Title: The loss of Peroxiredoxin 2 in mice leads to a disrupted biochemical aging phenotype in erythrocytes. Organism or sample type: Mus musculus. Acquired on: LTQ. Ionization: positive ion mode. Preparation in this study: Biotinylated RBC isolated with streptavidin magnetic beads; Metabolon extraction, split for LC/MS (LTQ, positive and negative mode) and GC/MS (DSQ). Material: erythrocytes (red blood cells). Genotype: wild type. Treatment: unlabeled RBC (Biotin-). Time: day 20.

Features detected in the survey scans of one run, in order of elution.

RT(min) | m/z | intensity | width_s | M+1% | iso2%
0.87 | 198.1 | 6.2e4 | 3 | - | -
0.88 | 336.1 | 1.5e4 | 4 | - | -
0.89 | 578.0 | 1.4e4 | 2 | - | -
0.89 | 148.1 | 4.1e4 | 2 | - | -
0.89 | 140.2 | 1.5e4 | 2 | - | -
0.90 | 245.1 | 1.7e4 | 2 | - | -
0.91 | 394.4 | 4.0e4 | 4 | - | -
0.91 | 248.1 | 3.5e4 | 2 | - | -
0.93 | 249.1 | 3.7e4 | 2 | 17 | -
0.94 | 121.1 | 3.3e4 | 14 | - | -
0.94 | 276.1 | 1.0e4 | 4 | - | -
0.95 | 174.1 | 1.6e4 | 9 | - | -
0.96 | 277.1 | 1.9e4 | 3 | - | -
0.96 | 274.1 | 1.5e4 | 2 | - | -
0.97 | 231.1 | 2.9e4 | 2 | - | -
0.97 | 146.1 | 2.0e4 | 2 | - | -
0.97 | 330.0 | 1.4e4 | 12 | - | -
0.98 | 244.1 | 1.9e4 | 2 | - | -
1.00 | 162.1 | 2.9e4 | 3 | - | -
1.00 | 224.1 | 2.2e4 | 4 | - | -
1.00 | 411.5 | 1.3e4 | 4 | - | -
1.00 | 240.1 | 1.0e4 | 4 | - | -
1.00 | 133.1 | 4.9e4 | 2 | - | -
1.00 | 218.1 | 2.1e4 | 4 | - | -
1.00 | 370.4 | 1.5e4 | 4 | - | -
1.00 | 256.2 | 1.4e4 | 4 | - | -
1.01 | 484.3 | 3.0e4 | 4 | 34 | 8
1.03 | 130.1 | 7.7e4 | 2 | - | -
1.03 | 186.1 | 4.6e4 | 7 | - | -
1.05 | 409.1 | 1.2e4 | 3 | - | -
1.05 | 526.9 | 3.3e4 | 8 | 17 | -
1.06 | 428.1 | 3.9e4 | 9 | - | -
1.06 | 407.0 | 2.8e4 | 1 | - | -
1.07 | 292.2 | 1.4e4 | 2 | - | -
1.08 | 394.4 | 5.6e4 | 12 | - | -
1.09 | 357.0 | 1.7e4 | 2 | 23 | -
1.09 | 337.3 | 1.3e4 | 3 | - | -
1.09 | 535.1 | 1.1e4 | 2 | - | -
1.10 | 230.0 | 3.4e4 | 2 | - | -
1.10 | 563.4 | 3.4e4 | 2 | - | -
1.10 | 256.1 | 3.3e4 | 2 | - | -
1.10 | 192.1 | 3.0e4 | 3 | - | -
1.10 | 275.9 | 2.7e4 | 2 | - | -
1.10 | 208.0 | 2.4e4 | 2 | - | -
1.10 | 158.2 | 2.4e4 | 2 | - | -
1.10 | 385.8 | 1.7e4 | 4 | - | -
1.10 | 229.2 | 1.6e4 | 3 | - | -
1.10 | 564.8 | 1.4e4 | 2 | - | -
1.10 | 319.7 | 1.2e4 | 2 | - | -
1.10 | 356.2 | 1.1e4 | 2 | - | -
1.10 | 694.8 | 7.7e4 | 1 | 33 | -
1.10 | 221.9 | 2.8e4 | 3 | - | -
1.10 | 261.3 | 1.1e4 | 2 | - | -
1.11 | 279.9 | 4.6e4 | 2 | 24 | -
1.11 | 283.0 | 2.1e4 | 3 | - | -
1.11 | 226.1 | 2.0e4 | 2 | - | -
1.11 | 411.2 | 1.6e4 | 2 | - | -
1.11 | 236.0 | 1.4e4 | 3 | - | -
1.12 | 381.9 | 1.5e4 | 2 | - | -
1.12 | 122.5 | 1.3e4 | 3 | - | -
1.12 | 109.1 | 1.3e4 | 2 | - | -
1.12 | 323.2 | 1.0e4 | 3 | - | -
1.12 | 108.2 | 3.1e4 | 2 | - | -
1.12 | 191.1 | 2.2e4 | 4 | - | -
1.12 | 367.1 | 1.6e4 | 2 | - | -
1.12 | 250.7 | 1.5e4 | 2 | - | -
1.12 | 302.1 | 1.1e4 | 3 | - | -
1.13 | 213.0 | 6.9e4 | 2 | - | -
1.13 | 608.6 | 6.1e4 | 3 | - | -
1.13 | 175.1 | 4.1e4 | 2 | - | -
1.13 | 254.1 | 2.2e4 | 2 | - | -
1.13 | 212.2 | 2.1e4 | 4 | - | -
1.13 | 313.0 | 2.1e4 | 2 | - | -
1.13 | 320.3 | 1.9e4 | 4 | - | -
1.13 | 401.6 | 1.5e4 | 2 | - | -
1.13 | 287.0 | 1.4e4 | 4 | - | -
1.13 | 106.4 | 1.3e4 | 2 | - | -
1.13 | 330.9 | 1.1e4 | 3 | - | -
1.13 | 327.8 | 1.0e4 | 2 | - | -
1.14 | 303.1 | 6.2e4 | 2 | - | -
1.14 | 259.1 | 1.9e4 | 2 | - | -
1.14 | 301.1 | 1.7e4 | 2 | - | -
1.14 | 484.4 | 1.2e4 | 2 | - | -
1.14 | 365.2 | 1.9e4 | 2 | - | -
1.15 | 290.2 | 1.4e4 | 4 | - | -
1.15 | 229.2 | 4.5e4 | 2 | - | -
1.15 | 364.1 | 3.5e4 | 1 | - | -
1.15 | 671.0 | 1.9e4 | 1 | 28 | -
1.15 | 228.3 | 1.1e4 | 2 | - | -
1.16 | 209.6 | 3.1e4 | 2 | - | -
1.16 | 392.0 | 1.5e4 | 3 | - | -
1.16 | 700.9 | 1.2e4 | 3 | - | -
1.16 | 282.3 | 1.2e4 | 3 | - | -
1.16 | 375.4 | 1.2e4 | 5 | - | -
1.16 | 346.1 | 1.0e4 | 4 | - | -
1.17 | 251.2 | 4.7e4 | 1 | - | -
1.17 | 113.3 | 3.0e4 | 3 | - | -
1.17 | 409.3 | 1.2e4 | 4 | - | -
1.17 | 654.7 | 1.0e4 | 2 | - | -
1.17 | 614.1 | 2.1e4 | 3 | - | -
1.17 | 370.4 | 1.6e4 | 6 | - | -
1.18 | 183.1 | 2.6e4 | 11 | - | -
1.18 | 289.1 | 2.0e4 | 2 | - | -
1.18 | 655.9 | 1.1e4 | 2 | - | -
1.18 | 442.9 | 1.1e4 | 4 | - | -
1.19 | 112.2 | 1.1e4 | 4 | - | -
1.19 | 237.9 | 1.7e4 | 4 | - | -
1.19 | 272.3 | 1.1e4 | 6 | - | -
1.20 | 223.9 | 2.7e4 | 10 | - | -
1.20 | 330.1 | 1.7e4 | 6 | - | -
1.20 | 526.9 | 1.5e4 | 12 | - | -
1.20 | 237.2 | 1.0e4 | 13 | - | -
1.21 | 428.1 | 2.6e4 | 7 | - | -
1.21 | 159.1 | 1.9e4 | 20 | - | -
1.22 | 136.2 | 3.1e4 | 9 | - | -
1.22 | 178.0 | 2.4e4 | 10 | - | -
1.22 | 373.0 | 1.2e4 | 8 | - | -
1.22 | 111.1 | 1.1e4 | 6 | - | -
1.23 | 215.0 | 1.9e4 | 13 | - | -
1.24 | 349.0 | 5.9e4 | 3 | 14 | 6
1.24 | 332.4 | 2.7e4 | 2 | - | -
1.25 | 209.2 | 2.9e4 | 10 | - | -
1.25 | 354.1 | 1.7e4 | 4 | 22 | 18
1.26 | 248.2 | 7.7e4 | 2 | 17 | -
1.26 | 205.1 | 3.9e4 | 10 | - | -
1.26 | 247.1 | 1.9e4 | 2 | - | -
1.26 | 323.5 | 1.2e4 | 4 | - | -
1.26 | 209.9 | 8.0e4 | 5 | - | -
1.26 | 193.0 | 2.0e4 | 5 | - | -
1.27 | 394.4 | 4.0e4 | 6 | - | -
1.27 | 144.2 | 1.9e4 | 12 | - | -
1.28 | 121.1 | 3.5e4 | 4 | - | -
1.28 | 344.1 | 2.7e4 | 2 | 28 | -
1.28 | 160.1 | 1.9e4 | 4 | - | -
1.28 | 142.2 | 1.3e4 | 11 | - | -
1.28 | 176.1 | 1.1e4 | 13 | - | -
1.28 | 366.1 | 1.1e4 | 2 | - | -
1.30 | 276.1 | 4.8e4 | 2 | 19 | -
1.30 | 242.2 | 1.2e4 | 5 | - | -
1.30 | 127.2 | 6.0e4 | 5 | - | -
1.30 | 279.0 | 5.7e4 | 15 | - | -
1.30 | 360.2 | 5.6e4 | 2 | 21 | -
1.30 | 145.1 | 4.7e4 | 3 | - | -
1.30 | 470.1 | 3.5e4 | 3 | 20 | 14
1.30 | 148.1 | 3.5e4 | 12 | - | -
1.30 | 235.0 | 2.4e4 | 3 | - | -
1.30 | 104.2 | 2.1e4 | 11 | - | -
1.30 | 411.1 | 1.6e4 | 5 | - | -
1.31 | 138.3 | 5.1e4 | 4 | - | -
1.31 | 233.2 | 1.5e4 | 7 | - | -
1.31 | 556.2 | 1.4e4 | 2 | - | -
1.31 | 236.0 | 1.1e4 | 10 | - | -
1.32 | 248.2 | 3.6e4 | 2 | - | -
1.32 | 278.3 | 2.0e4 | 13 | - | -
1.32 | 336.2 | 1.9e4 | 3 | - | -
1.32 | 698.1 | 1.8e4 | 1 | - | -
1.32 | 207.1 | 1.5e4 | 11 | - | -
1.32 | 259.1 | 1.5e4 | 3 | - | -
1.32 | 226.1 | 1.2e4 | 5 | - | -
1.32 | 261.1 | 1.0e4 | 3 | - | -
1.33 | 234.0 | 2.9e4 | 11 | - | -
1.33 | 190.1 | 2.1e4 | 3 | - | -
1.33 | 424.1 | 2.0e4 | 2 | - | -
1.33 | 411.6 | 1.9e4 | 3 | - | -
1.33 | 161.1 | 1.6e4 | 11 | - | -
1.33 | 274.1 | 1.5e4 | 3 | - | -
1.33 | 385.2 | 2.1e4 | 1 | 37 | -
1.34 | 276.1 | 7.0e4 | 2 | - | -
1.34 | 292.0 | 5.3e4 | 2 | 25 | -
1.34 | 262.2 | 2.0e4 | 2 | - | -
1.34 | 343.0 | 1.1e4 | 5 | - | -
1.35 | 198.0 | 7.9e4 | 2 | - | -
1.35 | 223.1 | 4.0e4 | 21 | - | -
1.35 | 640.2 | 3.7e4 | 2 | - | -
1.35 | 189.1 | 3.4e4 | 2 | - | -
1.35 | 400.3 | 2.7e4 | 3 | - | -
1.35 | 246.0 | 2.2e4 | 2 | - | -
1.35 | 392.6 | 1.9e4 | 2 | - | -
1.35 | 399.2 | 1.8e4 | 3 | - | -
1.35 | 359.7 | 1.5e4 | 2 | - | -
1.35 | 354.2 | 1.4e4 | 2 | - | -
1.35 | 443.1 | 1.4e4 | 2 | - | -
1.35 | 415.0 | 1.3e4 | 2 | - | -
1.35 | 365.9 | 1.2e4 | 2 | - | -
1.35 | 456.0 | 1.2e4 | 3 | - | -
1.35 | 413.0 | 1.2e4 | 2 | - | -
1.35 | 339.1 | 1.2e4 | 2 | - | -
1.35 | 425.2 | 1.2e4 | 3 | - | -
1.35 | 338.1 | 1.1e4 | 3 | - | -
1.35 | 494.2 | 1.1e4 | 3 | - | -
1.35 | 667.2 | 1.1e4 | 2 | 41 | 29
1.35 | 318.2 | 1.1e4 | 2 | - | -
1.35 | 639.5 | 4.7e4 | 2 | - | -
1.35 | 333.6 | 4.6e4 | 2 | - | -
1.35 | 355.1 | 4.5e4 | 2 | 18 | -
1.35 | 336.7 | 3.8e4 | 2 | - | -
1.35 | 503.9 | 2.7e4 | 2 | 48 | -
1.35 | 335.2 | 2.0e4 | 2 | - | -
1.35 | 326.2 | 2.0e4 | 2 | - | -
1.35 | 635.4 | 1.8e4 | 2 | - | -
